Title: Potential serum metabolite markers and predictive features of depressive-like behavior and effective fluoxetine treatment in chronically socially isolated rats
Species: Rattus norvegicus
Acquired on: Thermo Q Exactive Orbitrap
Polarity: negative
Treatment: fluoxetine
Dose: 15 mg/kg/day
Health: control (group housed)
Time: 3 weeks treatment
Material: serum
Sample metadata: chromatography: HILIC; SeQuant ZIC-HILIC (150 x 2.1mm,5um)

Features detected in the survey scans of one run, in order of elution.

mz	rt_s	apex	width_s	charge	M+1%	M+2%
242.013	286	4.8e4	13	-	-	-
470.069	286	4.0e4	26	-	-	-
164.837	286	3.3e4	20	-	-	-
660.005	286	2.6e4	23	-	-	-
398.935	286	2.5e4	26	-	-	-
510.071	286	2.3e4	26	-	-	-
387.051	290	1.9e5	16	-	-	-
431.077	290	1.1e5	13	-	-	-
299.077	290	3.7e4	20	-	-	-
135.896	290	3.5e4	33	-	-	-
507.111	290	2.9e4	16	-	-	-
446.994	293	3.1e5	33	1	17	9
294.102	293	1.7e5	20	-	-	-
246.992	293	6.0e4	16	-	-	-
173.058	293	5.8e4	13	-	-	-
206.014	293	5.1e4	16	-	-	-
462.968	293	3.0e4	33	-	-	-
244.028	293	2.7e4	16	-	-	-
554.315	293	2.2e4	16	-	-	-
143.055	293	8.7e3	36	-	-	-
218.067	296	2.0e5	20	-	-	-
134.048	296	1.6e5	13	-	-	-
130.052	296	9.7e4	26	-	-	-
296.980	296	8.0e4	16	-	-	-
269.961	296	3.2e4	13	-	-	-
199.039	296	3.1e4	16	-	-	-
536.080	296	3.0e4	13	-	-	-
293.124	296	2.3e4	33	-	-	-
114.021	296	2.1e4	20	-	-	-
273.042	296	1.5e4	83	-	-	-
166.052	296	9.3e3	60	-	-	-
352.143	296	9.1e3	13	-	-	-
71.014	299	7.9e4	13	-	-	-
254.993	299	7.4e4	16	-	-	-
220.977	299	4.2e4	20	-	-	-
410.016	299	3.6e4	23	-	-	-
323.071	303	1.0e5	23	1	13	-
176.018	303	6.9e4	20	-	-	-
63.747	303	5.1e4	23	-	-	-
260.002	303	4.3e4	26	-	-	-
